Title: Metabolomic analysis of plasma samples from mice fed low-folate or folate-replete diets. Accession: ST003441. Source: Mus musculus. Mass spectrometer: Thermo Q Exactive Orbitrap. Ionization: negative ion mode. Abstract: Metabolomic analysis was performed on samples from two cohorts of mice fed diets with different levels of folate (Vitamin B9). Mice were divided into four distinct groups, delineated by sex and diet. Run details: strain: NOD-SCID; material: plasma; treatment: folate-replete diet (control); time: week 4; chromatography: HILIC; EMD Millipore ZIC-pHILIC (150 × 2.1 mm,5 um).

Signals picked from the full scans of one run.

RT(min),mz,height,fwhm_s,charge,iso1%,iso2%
3.16,253.145,2.3e5,42,-,-,-
3.16,138.020,1.9e5,17,-,-,-
3.16,263.060,1.6e5,19,-,-,-
3.16,321.148,1.4e5,23,-,-,-
3.16,367.162,4.2e4,38,-,-,-
3.18,633.333,7.9e4,74,-,-,-
3.18,130.066,6.8e4,14,-,-,-
3.20,203.998,4.8e5,11,1,7,-
3.20,156.046,6.5e4,13,-,-,-
3.20,124.041,4.5e4,19,-,-,-
3.20,619.304,3.9e4,23,-,-,-
3.20,172.062,3.3e4,26,-,-,-
3.22,151.052,3.2e5,12,1,7,-
3.22,260.151,5.9e4,32,-,-,-
3.22,254.148,4.4e4,38,-,-,-
3.24,114.936,3.8e5,271,-,-,-
3.24,169.051,6.2e4,20,-,-,-
3.24,130.931,5.4e4,71,-,-,-
3.24,146.062,4.3e4,13,-,-,-
3.26,632.330,2.4e5,76,-,-,-
3.26,218.046,6.4e4,15,-,-,-
3.26,98.398,4.8e4,18,-,-,-
3.26,94.069,4.8e4,43,-,-,-
3.26,219.172,3.6e4,43,-,-,-
3.27,132.868,4.7e5,82,-,-,-
3.27,186.114,3.7e5,27,1,11,-
3.27,105.936,2.6e5,116,-,-,-
3.27,107.934,1.4e5,124,-,-,-
3.27,259.046,1.2e5,14,-,-,-
3.27,99.045,4.6e4,83,-,-,-
3.27,94.983,4.4e4,14,-,-,-
3.27,205.868,4.1e4,48,-,-,-
3.27,308.099,3.6e4,26,-,-,-
3.27,265.120,3.5e4,32,-,-,-
3.29,188.072,9.5e4,17,-,-,-
3.29,131.035,6.0e4,25,-,-,-
3.31,113.036,7.8e4,16,-,-,-
3.31,203.869,4.9e4,27,-,-,-
3.33,126.056,5.0e4,50,-,-,-
3.35,176.039,4.8e5,20,1,6,-
3.35,99.009,1.3e5,20,-,-,-
3.37,144.067,3.6e5,21,-,-,-
3.37,204.982,9.2e4,11,-,-,-
3.37,186.078,6.3e4,21,-,-,-
3.37,188.003,4.9e4,10,-,-,-
3.37,188.057,4.1e4,26,-,-,-
3.41,277.120,4.1e4,38,-,-,-
3.43,227.998,7.8e4,12,-,-,-
3.43,224.033,3.5e4,16,-,-,-
3.45,376.017,1.3e5,13,-,-,-
3.45,174.056,9.3e4,16,-,-,-
3.45,96.960,5.2e4,12,-,-,-
3.45,233.013,4.2e4,13,-,-,-
3.47,125.900,1.8e5,86,-,-,-
3.51,158.119,1.3e5,22,-,-,-
3.51,231.078,1.0e5,19,-,-,-
3.51,237.092,7.3e4,36,-,-,-
3.51,145.051,7.3e4,44,-,-,-
3.51,261.089,6.1e4,29,-,-,-
3.51,227.104,5.5e4,32,-,-,-
3.51,329.136,4.3e4,26,-,-,-
3.53,125.025,5.3e4,23,-,-,-
3.55,401.158,1.2e5,38,1,24,-
3.55,98.398,4.1e4,11,-,-,-
3.57,210.089,3.7e4,24,-,-,-
3.59,139.077,9.1e4,14,-,-,-
3.59,186.057,5.9e4,16,-,-,-
3.59,387.070,4.9e4,24,-,-,-
3.59,284.090,4.7e4,19,-,-,-
3.61,139.007,3.2e5,73,-,-,-
3.61,263.045,4.0e4,12,-,-,-
3.61,297.146,3.6e4,30,-,-,-
3.63,192.034,3.4e4,23,-,-,-
3.65,180.034,2.3e5,17,-,-,-
3.65,343.163,1.3e5,36,1,18,-
3.65,255.089,9.7e4,23,-,-,-
3.65,227.068,5.9e4,14,-,-,-
3.65,202.109,4.1e4,50,-,-,-
3.65,326.108,4.0e4,50,-,-,-
3.67,137.036,1.1e5,22,-,-,-
3.67,251.104,5.5e4,35,-,-,-
3.67,98.398,4.2e4,17,-,-,-
3.69,193.062,1.5e5,18,-,-,-
3.69,264.001,9.2e4,13,-,-,-
3.69,400.210,7.8e4,49,-,-,-
3.69,169.018,3.8e4,13,-,-,-
3.69,168.031,3.6e4,29,-,-,-
3.71,85.030,1.6e5,27,-,-,-
3.71,138.056,4.2e4,32,-,-,-
3.73,243.135,4.5e4,64,-,-,-
3.75,173.046,8.8e4,33,-,-,-
3.75,238.076,4.6e4,26,-,-,-
3.75,167.837,3.7e4,41,-,-,-
3.77,147.067,1.8e5,25,-,-,-
3.77,203.998,1.2e5,12,-,-,-
3.77,161.082,4.3e4,24,-,-,-
3.79,227.998,1.5e5,13,-,-,-
3.79,283.083,1.0e5,25,-,-,-
3.79,133.992,7.4e4,13,-,-,-
3.79,203.003,6.8e4,13,-,-,-
3.79,233.013,3.7e4,13,-,-,-
3.81,335.136,1.3e5,35,-,-,-
3.81,159.067,4.6e4,102,-,-,-
3.83,177.023,1.4e5,17,-,-,-
3.83,429.081,1.1e5,31,1,21,-
3.83,191.083,4.1e4,20,-,-,-
3.83,194.046,3.5e4,13,-,-,-
3.83,183.013,3.4e4,22,-,-,-
3.87,229.120,1.2e5,35,-,-,-
3.89,220.066,5.0e4,31,-,-,-
3.89,243.124,4.0e4,38,-,-,-
3.89,358.882,3.6e4,51,-,-,-
3.91,210.045,3.8e4,15,-,-,-
3.93,200.003,9.9e4,12,-,-,-
3.93,238.022,8.3e4,34,-,-,-
3.93,202.019,4.7e4,12,-,-,-
3.93,257.140,4.3e4,47,-,-,-
3.95,94.982,5.6e4,12,-,-,-
3.95,94.069,4.0e4,5,-,-,-
3.95,164.036,3.6e4,27,-,-,-
4.01,251.079,4.1e4,17,-,-,-
4.01,221.183,3.6e4,120,-,-,-
4.01,226.049,3.4e4,15,-,-,-
4.03,121.030,4.3e5,5,-,-,-
4.03,619.554,4.4e4,44,-,-,-
4.03,211.985,4.2e4,11,-,-,-
4.05,213.002,1.7e5,14,-,-,-
4.05,94.069,4.3e4,7,-,-,-
4.05,133.030,4.0e4,17,-,-,-
4.07,79.957,3.3e5,15,-,-,-
4.07,158.062,7.0e4,14,-,-,-
4.07,559.120,5.4e4,11,-,-,-
4.07,827.409,4.7e4,14,-,-,-
4.07,96.985,4.2e4,138,-,-,-
4.07,507.953,3.7e4,9,-,-,-
4.09,132.045,1.3e5,12,-,-,-
4.09,446.995,1.1e5,11,-,-,-
4.09,463.946,7.9e4,13,-,-,-
4.09,273.977,3.9e4,13,-,-,-
4.09,229.145,3.8e4,68,-,-,-
4.11,233.985,1.8e5,13,-,-,-
4.11,613.223,6.0e4,8,-,-,-
4.11,252.088,4.7e4,24,-,-,-
4.11,472.141,4.4e4,12,-,-,-
4.13,423.091,1.2e5,13,-,-,-
4.13,212.082,5.4e4,9,-,-,-
4.13,385.969,5.1e4,13,-,-,-
4.13,225.150,5.1e4,57,-,-,-
4.15,115.040,3.7e5,24,-,-,-
4.15,116.051,3.9e4,17,-,-,-
4.15,94.069,3.7e4,13,-,-,-
4.17,107.050,2.2e5,19,1,11,-
4.17,165.056,9.8e4,20,-,-,-
4.17,201.018,4.0e4,11,-,-,-
4.19,136.992,5.9e4,51,-,-,-
4.19,106.043,3.7e4,14,-,-,-
4.21,148.907,3.9e5,5,-,-,-
4.23,208.029,4.3e4,15,-,-,-
4.25,188.093,2.5e5,32,-,-,-
4.25,353.001,1.1e5,14,-,-,-
4.25,100.986,7.1e4,210,-,-,-
4.25,164.987,5.1e4,12,-,-,-
4.25,271.130,3.9e4,25,-,-,-
4.27,225.089,6.4e4,26,-,-,-
4.29,259.130,8.5e4,24,-,-,-
4.29,220.937,6.1e4,124,-,-,-
4.29,111.009,5.6e4,20,-,-,-
4.29,453.200,4.8e4,31,-,-,-
4.29,272.884,3.8e4,64,-,-,-
4.31,180.879,9.3e4,12,-,-,-
4.31,396.043,4.1e4,13,-,-,-
4.31,98.398,3.5e4,30,-,-,-
4.33,178.881,2.2e5,13,-,-,-
4.35,112.041,2.5e5,23,-,-,-
4.37,200.003,7.9e4,13,-,-,-
4.37,75.009,7.0e4,51,-,-,-
4.39,137.036,1.1e5,19,-,-,-
4.39,619.303,4.6e4,23,-,-,-
4.39,163.041,4.1e4,19,-,-,-
4.41,214.018,3.8e5,14,1,9,6
4.41,131.072,1.6e5,34,-,-,-
4.41,387.142,9.6e4,31,-,-,-
4.41,197.155,8.6e4,44,-,-,-
4.41,134.048,4.9e4,100,-,-,-
4.41,342.168,3.9e4,24,-,-,-
4.41,98.398,3.6e4,7,-,-,-
4.43,320.897,3.3e4,120,-,-,-
4.45,158.083,7.8e4,31,-,-,-
4.47,223.076,7.6e4,51,-,-,-
4.47,132.057,6.6e4,33,-,-,-
4.47,174.955,3.7e4,49,-,-,-
4.49,215.104,2.5e5,30,1,11,-
4.49,86.025,6.9e4,30,-,-,-
4.49,87.006,6.5e4,8,-,-,-
4.49,273.081,5.7e4,29,-,-,-
4.49,151.007,4.6e4,20,-,-,-
4.49,358.881,3.7e4,53,-,-,-
4.49,87.031,3.6e4,13,-,-,-
4.51,221.094,1.5e5,33,-,-,-
4.53,198.955,1.9e5,183,-,-,-
4.59,400.055,1.3e5,29,1,18,-
4.59,195.034,8.1e4,20,-,-,-
4.60,293.117,1.3e5,34,-,-,-
4.60,185.013,4.1e4,17,-,-,-
4.60,98.398,3.7e4,25,-,-,-
4.64,256.156,1.2e5,14,1,20,-
4.64,371.145,4.8e4,12,-,-,-
4.64,399.059,4.3e4,20,-,-,-
4.66,174.078,4.1e5,27,1,8,-
4.66,348.043,2.1e5,25,-,-,-
4.68,110.976,2.1e5,13,-,-,-
4.68,202.073,1.3e5,18,-,-,-
4.68,322.078,7.0e4,29,-,-,-
4.68,99.009,6.3e4,23,-,-,-
4.70,115.071,4.1e5,15,1,5,-
4.70,164.058,4.6e4,19,-,-,-
4.70,385.166,3.3e4,17,-,-,-
4.74,392.070,5.5e4,27,-,-,-
4.76,73.030,1.3e5,27,-,-,-
4.76,145.051,1.3e5,26,-,-,-
4.76,275.936,3.4e4,32,-,-,-
4.82,117.020,2.1e5,31,-,-,-
4.82,221.031,1.6e5,24,-,-,-
4.82,129.020,9.8e4,28,-,-,-
4.82,227.129,5.9e4,63,-,-,-
4.82,418.148,5.0e4,19,-,-,-
4.84,110.036,5.3e4,19,-,-,-
4.84,174.056,5.0e4,20,-,-,-
4.86,149.046,5.6e4,23,-,-,-
4.88,147.045,3.0e5,6,-,-,-
4.88,147.067,1.8e5,27,-,-,-
4.88,114.020,5.3e4,39,-,-,-
4.88,188.057,4.7e4,24,-,-,-
4.90,465.101,1.2e5,12,1,19,-
4.90,164.003,4.9e4,17,-,-,-
4.92,296.101,3.4e4,30,-,-,-
4.94,462.175,6.8e4,14,-,-,-
4.94,293.079,4.1e4,19,-,-,-
4.96,189.005,6.0e4,30,-,-,-
4.96,357.252,5.6e4,28,-,-,-
4.96,537.247,4.3e4,27,-,-,-
4.98,244.066,1.4e5,17,-,-,-
4.98,164.065,9.0e4,11,-,-,-
4.98,454.151,6.3e4,18,-,-,-
4.98,424.018,5.5e4,19,-,-,-
4.98,88.041,5.1e4,53,-,-,-
4.98,481.195,5.0e4,20,-,-,-
4.98,502.992,4.8e4,20,-,-,-
4.98,487.133,4.2e4,11,-,-,-
4.98,169.062,4.1e4,24,-,-,-
4.98,305.037,4.1e4,22,-,-,-
4.98,98.398,3.6e4,11,-,-,-
5.00,495.118,2.2e5,13,1,21,-
5.00,425.014,2.2e5,19,1,18,-
5.00,82.954,1.5e5,12,-,-,-
5.00,164.066,1.0e5,18,-,-,-
5.00,494.122,6.9e4,13,-,-,-
5.00,339.040,5.1e4,28,-,-,-
5.00,200.057,4.0e4,20,-,-,-
5.00,164.016,3.8e4,15,-,-,-
5.02,279.039,3.9e5,19,1,11,38
5.02,306.059,2.3e5,18,1,14,-
5.02,265.045,1.5e5,20,-,-,-
5.02,204.065,8.2e4,28,-,-,-
5.02,94.982,5.9e4,20,-,-,-
5.02,214.092,5.0e4,28,-,-,-
5.02,84.951,4.6e4,11,-,-,-
5.02,417.166,4.4e4,15,-,-,-
5.02,329.021,4.4e4,12,-,-,-
5.02,413.169,3.7e4,20,-,-,-
5.02,166.012,3.7e4,7,-,-,-
5.04,327.025,1.5e5,11,-,-,-
5.04,79.957,8.2e4,12,-,-,-
5.06,410.089,2.7e5,15,1,21,-
5.06,130.051,1.5e5,45,-,-,-
5.06,351.134,1.3e5,25,-,-,-
5.06,433.107,9.6e4,13,-,-,-
5.06,383.078,7.3e4,21,-,-,-
5.06,375.161,5.7e4,31,-,-,-
5.06,325.185,4.8e4,98,-,-,-
5.06,497.134,4.7e4,12,-,-,-
5.06,258.062,3.4e4,17,-,-,-
5.08,156.076,2.4e5,20,-,-,-
5.08,84.009,7.5e4,20,-,-,-
5.08,420.185,7.4e4,15,-,-,-
5.08,709.379,6.6e4,20,-,-,-
5.08,165.069,6.2e4,13,-,-,-
5.08,119.050,4.8e4,18,-,-,-
5.10,361.161,1.3e5,21,-,-,-
5.10,174.096,7.8e4,20,-,-,-
5.10,164.063,4.7e4,21,-,-,-
5.12,425.121,3.7e5,15,1,24,-
5.12,338.038,3.4e5,35,-,-,-
5.12,164.080,7.5e4,9,-,-,-
5.12,174.041,7.2e4,17,-,-,-
5.12,210.045,6.5e4,19,-,-,-
5.12,190.073,5.3e4,22,-,-,-
5.12,174.091,4.3e4,17,-,-,-
5.12,427.030,4.3e4,13,-,-,-
5.12,166.011,3.6e4,17,-,-,-
5.14,135.045,2.0e5,18,1,10,-
5.14,163.041,1.3e5,19,-,-,-
5.14,410.159,1.3e5,19,1,25,-
5.14,427.137,4.7e4,14,-,-,-
5.14,149.010,4.3e4,198,-,-,-
5.16,175.025,7.7e4,20,-,-,-
5.16,267.060,6.7e4,17,-,-,-
5.18,264.001,1.2e5,17,-,-,-
5.18,144.067,4.9e4,30,-,-,-
5.18,181.048,4.7e4,19,-,-,-
5.18,281.055,4.0e4,19,-,-,-
5.18,208.099,3.8e4,194,-,-,-
5.20,326.125,6.3e4,36,-,-,-
5.20,363.003,3.9e4,15,-,-,-
5.22,348.065,1.8e5,31,-,-,-
5.22,216.088,4.6e4,24,-,-,-
5.24,355.017,1.0e5,17,-,-,-
5.26,124.052,3.4e4,154,-,-,-
5.28,133.051,1.2e5,39,-,-,-
5.30,269.067,2.4e5,23,1,14,-
5.30,142.051,1.5e5,26,-,-,-
5.30,931.951,3.9e4,44,-,-,-
5.30,241.145,3.9e4,26,-,-,-
5.32,123.045,6.8e4,19,-,-,-
5.32,135.067,3.9e4,13,-,-,-
5.34,132.997,7.0e4,14,-,-,-
5.34,167.035,5.1e4,17,-,-,-
5.36,117.037,2.1e5,17,-,-,-
5.36,195.014,4.8e4,15,-,-,-
5.36,162.961,3.6e4,21,-,-,-
5.36,172.062,3.5e4,47,-,-,-
5.37,116.040,5.1e4,18,-,-,-
5.39,226.084,2.0e5,18,1,10,-
5.39,220.977,9.2e4,13,-,-,-
5.39,135.032,3.8e4,12,-,-,-
5.41,232.925,1.7e5,41,-,-,-
5.41,207.831,1.3e5,51,-,-,-
5.41,253.120,1.2e5,22,-,-,-
5.41,284.126,9.4e4,45,-,-,-
5.41,110.025,5.7e4,44,-,-,-
5.41,208.935,5.1e4,25,-,-,-
5.41,337.151,4.9e4,35,-,-,-
5.43,180.034,9.0e4,56,-,-,-
5.43,110.036,4.1e4,21,-,-,-
5.43,98.398,4.0e4,24,-,-,-
5.43,156.031,4.0e4,15,-,-,-
5.45,320.897,3.7e4,26,-,-,-
5.47,198.865,8.6e4,64,-,-,-
5.47,467.142,4.7e4,19,-,-,-
5.49,154.948,4.0e5,38,-,-,-
5.49,358.881,4.6e4,26,-,-,-
5.49,283.802,3.7e4,34,-,-,-
5.51,632.177,5.1e4,21,-,-,-
5.51,130.082,4.0e4,7,-,-,-
5.51,150.023,4.0e4,21,-,-,-
5.53,572.305,6.2e4,27,-,-,-
5.53,328.046,4.6e4,14,-,-,-
5.53,98.398,4.1e4,6,-,-,-
5.55,134.865,4.0e5,57,-,-,-
5.55,263.024,9.8e4,15,-,-,-
5.55,114.902,4.4e4,32,-,-,-
5.57,214.833,4.6e5,71,-,-,-
5.57,160.062,3.4e5,23,1,15,-
5.57,125.900,2.8e5,59,-,-,-
5.57,200.062,2.0e5,11,-,-,-
5.57,243.124,1.2e5,15,-,-,-
5.57,310.130,6.3e4,30,-,-,-
5.57,335.903,6.1e4,13,-,-,-
5.57,619.554,4.0e4,50,-,-,-
5.59,139.007,4.8e5,95,-,-,-
5.59,258.921,2.7e5,174,-,-,-
5.59,136.863,2.0e5,39,-,-,-
5.59,191.020,1.0e5,55,-,-,-
5.59,103.999,9.6e4,84,-,-,-
5.59,419.012,7.2e4,15,-,-,-
5.59,884.545,5.6e4,48,-,-,-
5.59,221.082,5.3e4,18,-,-,-
5.59,210.114,3.5e4,52,-,-,-
5.61,304.053,2.0e5,14,-,-,-
5.61,188.062,1.7e5,9,-,-,-
5.61,317.052,1.5e5,13,-,-,-
5.61,265.148,1.1e5,96,-,-,-
5.61,227.794,9.1e4,9,-,-,-
5.61,367.965,8.9e4,10,-,-,-
5.61,342.136,8.4e4,6,-,-,-
5.61,312.732,8.0e4,8,-,-,-
5.61,254.104,6.3e4,7,-,-,-
5.61,303.766,6.1e4,9,-,-,-
5.61,174.041,5.6e4,7,-,-,-
5.61,341.176,5.5e4,6,-,-,-
5.61,130.094,5.5e4,7,-,-,-
5.61,350.950,5.4e4,6,-,-,-
5.61,172.098,5.0e4,18,-,-,-
5.63,261.079,3.6e5,25,-,-,-
5.63,103.015,2.7e5,14,-,-,-
5.63,167.058,2.1e5,369,-,-,-
5.63,231.069,1.6e5,9,-,-,-
5.63,130.084,1.4e5,7,-,-,-
5.63,298.914,7.7e4,39,-,-,-
5.65,168.051,2.1e5,189,-,-,-
